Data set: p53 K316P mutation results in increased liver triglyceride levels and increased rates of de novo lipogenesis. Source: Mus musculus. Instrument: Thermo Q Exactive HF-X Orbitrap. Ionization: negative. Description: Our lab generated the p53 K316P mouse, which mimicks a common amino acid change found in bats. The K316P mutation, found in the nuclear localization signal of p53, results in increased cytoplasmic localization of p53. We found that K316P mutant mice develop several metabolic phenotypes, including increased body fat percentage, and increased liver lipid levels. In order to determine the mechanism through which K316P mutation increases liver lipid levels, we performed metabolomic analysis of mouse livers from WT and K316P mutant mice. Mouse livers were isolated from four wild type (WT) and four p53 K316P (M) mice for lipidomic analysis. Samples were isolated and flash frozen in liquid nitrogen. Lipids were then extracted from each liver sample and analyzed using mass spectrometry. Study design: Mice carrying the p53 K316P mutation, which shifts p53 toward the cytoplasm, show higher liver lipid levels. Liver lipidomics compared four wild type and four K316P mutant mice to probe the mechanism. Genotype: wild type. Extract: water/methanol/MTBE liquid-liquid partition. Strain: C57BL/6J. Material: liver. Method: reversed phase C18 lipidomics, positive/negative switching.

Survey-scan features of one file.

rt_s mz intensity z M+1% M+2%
1061 588.899 2.2e5 - - -
1061 229.073 8.5e4 - - -
1062 316.948 1.6e5 - - -
1062 581.053 1.1e5 - - -
1063 1185.833 1.2e5 - - -
1063 500.042 1.1e5 - - -
1066 405.016 9.9e4 - - -
1067 370.995 1.3e5 - - -
1067 397.010 8.6e4 - - -
1068 863.511 3.7e5 - - -
1068 307.000 1.3e5 - - -
1068 375.007 8.7e4 - - -
1070 452.037 1.6e5 - - -
1073 1265.981 1.4e5 - - -
1073 864.519 1.3e5 - - -
1074 683.046 1.3e5 - - -
1074 204.989 9.4e4 - - -
1076 216.989 8.8e4 - - -
1077 249.978 2.1e5 - - -
1077 250.936 9.6e4 - - -
1077 442.020 8.1e4 - - -
1078 802.563 6.3e5 - - -
1078 766.541 6.2e5 - - -
1079 302.220 1.8e5 - - -
1079 473.005 9.7e4 - - -
1079 1051.076 9.0e4 - - -
1082 864.534 1.5e5 - - -
1082 810.531 1.2e5 - - -
1082 648.045 1.2e5 - - -
1082 811.533 1.1e5 - - -
1082 1566.965 1.0e5 - - -
1082 268.985 9.6e4 - - -
1082 411.007 8.9e4 - - -
1084 862.526 1.0e5 - - -
1085 218.736 1.2e5 - - -
1085 454.036 1.2e5 - - -
1086 863.625 1.5e5 - - -
1086 302.031 1.2e5 - - -
1087 862.611 4.7e5 - - -
1087 630.044 9.7e4 - - -
1088 864.550 1.2e5 - - -
1088 327.005 1.2e5 - - -
1088 579.051 8.4e4 - - -
1089 300.991 9.0e4 - - -
1090 228.945 8.2e4 - - -
1091 843.066 1.6e5 - - -
1091 305.023 1.2e5 - - -
1092 1228.831 1.8e5 - - -
1096 293.180 1.1e6 - - -
1096 309.175 9.5e5 - - -
1096 325.185 7.9e5 - - -
1096 235.926 5.3e5 - - -
1096 353.201 4.8e5 - - -
1096 339.200 4.2e5 - - -
1096 297.153 2.6e5 - - -
1096 219.845 1.6e5 - - -
1097 327.006 1.0e5 - - -
1098 1185.833 1.5e5 - - -
1098 216.989 7.2e4 - - -
1100 864.541 1.9e5 - - -
1100 331.022 1.4e5 - - -
1101 863.500 2.3e5 - - -
1101 1217.833 1.3e5 - - -
1104 264.991 1.1e5 - - -
1106 862.608 4.9e5 1 37 -
1106 1075.074 1.4e5 - - -
1109 242.986 8.5e4 - - -
1110 258.020 9.7e4 - - -
1111 863.547 4.2e5 - - -
1111 1265.981 1.3e5 - - -
1111 219.845 1.3e5 - - -
1111 862.543 9.5e4 - - -
1112 1216.830 2.4e5 - - -
1112 397.227 9.7e4 - - -
1114 579.052 1.2e5 - - -
1115 266.986 1.0e5 - - -
1115 391.001 8.3e4 - - -
1117 302.031 1.1e5 - - -
1120 218.740 2.8e5 - - -
1120 235.926 1.6e5 - - -
1120 1075.074 1.4e5 - - -
1121 284.020 9.5e4 - - -
1121 1666.955 9.0e4 - - -
1122 341.109 7.7e4 - - -
1123 862.605 4.4e5 1 40 -
1123 861.603 1.1e5 - - -
1123 651.056 8.6e4 - - -
1127 1765.949 1.2e5 - - -
1128 669.052 1.2e5 - - -
1129 862.625 4.1e5 - - -
1130 332.998 9.4e4 - - -
1130 316.984 6.0e4 - - -
1131 498.043 1.1e5 - - -
1131 304.915 8.6e4 - - -
1131 228.947 7.1e4 - - -
1133 218.743 2.2e5 - - -
1133 1799.112 1.1e5 - - -
1133 441.000 9.6e4 - - -
1135 862.523 1.3e5 - - -
1135 286.993 9.4e4 - - -
1135 266.987 8.9e4 - - -
1138 843.065 1.5e5 - - -
1139 864.541 1.5e5 - - -
1139 320.887 9.5e4 - - -
1139 358.995 7.9e4 - - -
1140 683.045 1.0e5 - - -
1141 206.972 1.1e5 - - -
1141 863.628 1.1e5 - - -
1144 218.738 2.5e5 - - -
1144 581.053 1.3e5 - - -
1144 559.037 6.5e4 - - -
1146 307.000 8.7e4 - - -
1147 442.020 8.2e4 - - -
1148 863.551 3.5e5 1 36 -
1148 258.020 1.2e5 - - -
1149 863.591 1.6e5 - - -
1149 218.743 1.4e5 - - -
1150 305.023 1.1e5 - - -
1151 1217.833 1.4e5 - - -
1151 669.050 9.0e4 - - -
1151 498.043 8.2e4 - - -
1153 862.607 4.5e5 - - -
1153 863.501 2.3e5 - - -
1153 218.736 2.3e5 - - -
1153 242.986 7.9e4 - - -
1154 300.992 1.0e5 - - -
1154 314.987 8.5e4 - - -
1155 235.926 8.1e4 - - -
1157 266.986 8.9e4 - - -
1157 630.044 8.1e4 - - -
1158 1075.078 1.1e5 - - -
1160 579.053 1.1e5 - - -
1160 1229.832 6.7e4 - - -
1161 331.022 1.0e5 - - -
1162 669.052 8.5e4 - - -
1163 861.605 1.1e5 - - -
1163 350.989 9.4e4 - - -
1163 451.019 7.4e4 - - -
1164 1799.115 1.1e5 1 94 -
1165 302.220 1.6e5 - - -
1168 862.591 4.0e5 1 37 -
1168 442.019 8.8e4 - - -
1169 630.044 8.9e4 - - -
1170 373.011 8.1e4 - - -
1171 305.023 1.2e5 - - -
1171 411.007 9.2e4 - - -
1171 391.001 8.8e4 - - -
1173 862.624 3.9e5 1 37 -
1173 579.052 8.7e4 - - -
1174 235.926 2.1e5 - - -
1174 206.972 9.6e4 - - -
1174 347.012 9.2e4 - - -
1174 228.946 6.7e4 - - -
1175 861.623 1.0e5 - - -
1176 1799.113 1.3e5 - - -
1176 358.995 9.3e4 - - -
1177 1075.073 1.3e5 - - -
1177 322.994 6.4e4 - - -
1179 862.578 2.6e5 1 34 -
1179 258.025 9.3e4 - - -
1179 304.914 9.2e4 - - -
1180 236.996 7.8e4 - - -
1181 863.630 1.1e5 - - -
1181 432.992 7.1e4 - - -
1181 304.984 7.1e4 - - -
1182 863.528 4.3e5 1 37 -
1182 250.995 6.0e4 - - -
1183 464.998 8.6e4 - - -
1184 1566.964 1.0e5 - - -
1184 320.887 7.5e4 - - -
1184 216.989 7.3e4 - - -
1185 651.056 7.8e4 - - -
1185 314.987 7.7e4 - - -
1186 1198.818 1.3e5 - - -
1188 910.041 9.0e4 - - -
1189 892.043 9.8e4 - - -
1189 350.989 8.1e4 - - -
1190 350.126 8.3e4 - - -
1191 863.543 4.5e5 - - -
1193 304.914 7.3e4 - - -
1194 579.053 9.0e4 - - -
